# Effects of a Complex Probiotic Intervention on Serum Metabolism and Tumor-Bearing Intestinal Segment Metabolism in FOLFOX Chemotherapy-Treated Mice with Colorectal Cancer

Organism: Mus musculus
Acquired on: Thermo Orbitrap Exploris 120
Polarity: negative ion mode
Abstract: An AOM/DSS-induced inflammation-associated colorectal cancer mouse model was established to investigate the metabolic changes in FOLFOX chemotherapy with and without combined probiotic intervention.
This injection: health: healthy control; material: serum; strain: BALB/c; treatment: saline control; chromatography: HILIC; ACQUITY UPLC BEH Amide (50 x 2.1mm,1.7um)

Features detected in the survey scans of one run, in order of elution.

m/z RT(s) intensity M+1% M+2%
635.988 202 2.1e6 - -
938.943 202 2.0e6 - -
594.987 202 1.9e6 36 -
897.942 202 1.7e6 56 -
1020.946 202 1.5e6 - -
979.945 202 1.4e6 - -
729.973 202 1.4e6 - -
927.465 202 1.2e6 - -
676.990 202 1.2e6 - -
1114.928 202 1.1e6 - -
1032.927 202 1.1e6 - -
1102.949 202 1.0e6 83 -
628.475 202 1.0e6 63 -
991.925 202 8.9e5 46 -
763.460 202 7.8e5 96 -
811.975 202 7.4e5 - -
980.448 202 7.2e5 - -
730.475 202 5.1e5 - -
636.491 202 4.8e5 - -
1074.432 202 4.1e5 - -
816.441 202 3.7e5 - -
103.040 202 2.3e5 - -
532.981 203 1.8e6 - -
688.971 203 1.7e6 - -
647.969 203 1.6e6 - -
856.941 203 1.4e6 - -
606.969 203 1.2e6 - -
815.940 203 1.1e6 - -
545.970 203 1.1e6 - -
774.938 203 1.0e6 - -
950.923 203 1.0e6 44 -
884.953 203 1.0e6 - -
804.461 203 8.8e5 - -
722.458 203 8.5e5 56 -
802.950 203 7.6e5 - -
782.954 203 7.1e5 57 -
1048.959 203 6.8e5 - -
553.985 203 6.8e5 - -
857.444 203 5.8e5 - -
909.923 203 5.8e5 - -
681.457 203 5.2e5 94 -
689.472 203 4.8e5 - -
724.489 203 4.7e5 - -
593.027 203 4.6e5 - -
472.002 203 4.5e5 - -
720.947 203 4.2e5 - -
463.011 203 3.0e5 - -
876.939 203 2.9e5 - -
640.456 203 2.8e5 - -
642.981 203 2.4e5 - -
252.045 203 1.7e6 - -
639.954 203 1.3e6 - -
173.017 203 1.0e6 - -
868.921 203 8.8e5 - -
604.017 203 8.8e5 - -
741.952 203 7.4e5 - -
538.046 203 7.2e5 - -
733.937 203 6.9e5 - -
565.967 203 6.8e5 - -
179.055 203 6.8e5 - -
456.044 203 6.4e5 - -
823.956 203 6.4e5 - -
700.951 203 5.6e5 - -
374.041 203 5.3e5 - -
522.015 203 4.8e5 - -
659.950 203 4.4e5 - -
620.049 203 3.9e5 - -
601.486 203 3.8e5 - -
777.472 203 3.3e5 - -
329.986 203 2.5e5 - -
113.024 203 2.4e5 - -
962.908 203 2.2e5 - -
124.001 203 2.1e5 - -
130.062 204 2.0e6 - -
294.067 204 1.8e6 - -
646.039 204 1.6e6 - -
622.078 204 1.4e6 - -
728.042 204 1.4e6 - -
480.055 204 1.3e6 - -
704.081 204 1.0e6 - -
562.057 204 9.6e5 - -
810.046 204 8.8e5 - -
215.039 204 5.9e5 - -
786.919 204 5.6e5 - -
119.016 204 5.0e5 - -
832.027 204 3.5e5 - -
179.037 204 2.5e5 - -
292.038 204 1.9e5 - -
633.488 204 1.9e5 - -
210.035 204 1.8e5 - -
234.046 205 1.1e6 - -
316.049 205 1.1e6 - -
398.052 205 1.0e6 - -
564.037 205 8.4e5 - -
152.043 205 7.8e5 - -
263.096 205 5.5e5 - -
482.034 205 5.2e5 - -
668.022 205 4.6e5 - -
112.051 205 2.1e5 - -
892.883 205 1.9e5 - -
400.031 205 1.5e5 - -
847.918 205 1.4e5 - -
172.957 205 1.8e6 - -
450.978 205 1.4e6 11 -
598.953 205 1.0e6 15 -
368.975 205 9.3e5 8 -
196.993 205 5.8e5 - -
232.924 205 5.6e5 - -
516.950 205 4.6e5 - -
704.916 205 3.7e5 - -
557.951 205 3.6e5 - -
94.980 205 3.3e5 - -
651.935 205 3.2e5 - -
638.945 205 3.2e5 - -
155.001 205 3.1e5 - -
610.934 205 2.7e5 - -
577.947 205 2.2e5 - -
745.917 205 2.0e5 - -
182.031 205 2.0e5 - -
75.008 205 1.9e5 - -
195.050 205 1.8e5 - -
115.003 205 1.4e5 - -
839.901 205 1.4e5 - -
724.913 205 1.2e5 - -
283.067 205 1.1e5 - -
129.019 205 9.8e4 - -
163.024 205 8.8e4 - -
147.946 205 8.3e4 - -
98.024 205 7.3e4 - -
284.267 206 3.2e5 - -
101.980 206 2.4e5 - -
663.915 206 2.1e5 - -
671.931 206 1.8e5 - -
299.005 206 1.7e5 - -
757.898 206 1.5e5 - -
589.928 206 1.3e5 - -
826.912 206 1.2e5 - -
693.437 206 7.7e4 - -
744.911 206 7.4e4 - -
286.973 207 5.6e5 - -
434.947 207 3.3e5 - -
622.914 207 2.4e5 - -
556.942 207 1.9e5 - -
302.121 207 1.8e5 - -
429.036 207 1.7e5 - -
183.027 207 1.7e5 - -
810.881 207 1.6e5 - -
630.930 207 1.5e5 - -
662.906 207 1.1e5 - -
646.875 207 1.0e5 - -
675.895 207 9.7e4 - -
182.988 207 9.7e4 - -
125.899 207 9.0e4 - -
601.908 207 9.0e4 - -
233.154 207 7.0e4 - -
916.845 207 6.9e4 - -
132.867 207 6.8e4 - -
789.877 207 5.7e4 - -
613.890 207 5.2e4 - -
781.860 207 5.0e4 - -
267.232 207 4.3e4 - -
220.118 207 9.7e5 - -
217.002 207 6.8e5 - -
146.082 207 4.2e5 - -
204.970 207 3.1e5 - -
201.025 207 2.4e5 - -
352.944 207 2.3e5 - -
347.032 207 1.5e5 - -
728.877 207 1.5e5 - -
769.879 207 1.2e5 - -
834.842 207 1.2e5 - -
392.937 207 1.1e5 - -
642.911 207 1.1e5 - -
227.201 207 8.3e4 - -
310.934 207 7.5e4 - -
654.891 207 7.5e4 - -
634.894 207 7.2e4 - -
822.862 207 6.9e4 - -
777.898 207 6.6e4 - -
580.903 207 6.4e4 - -
560.907 207 6.2e4 - -
344.957 207 6.0e4 - -
752.839 207 5.8e4 - -
458.909 207 5.0e4 - -
134.865 207 4.3e4 - -
932.876 207 4.2e4 - -
895.843 207 3.1e4 - -
270.941 208 1.4e5 - -
474.940 208 1.1e5 34 -
528.931 208 8.7e4 - -
875.842 208 6.1e4 - -
1022.809 208 6.0e4 - -
687.876 208 5.7e4 - -
981.808 208 5.3e4 - -
262.954 208 5.2e4 - -
235.973 208 4.6e4 - -
254.220 208 4.5e4 - -
818.898 208 4.2e4 - -
127.897 208 3.3e4 - -
216.087 209 1.3e5 - -
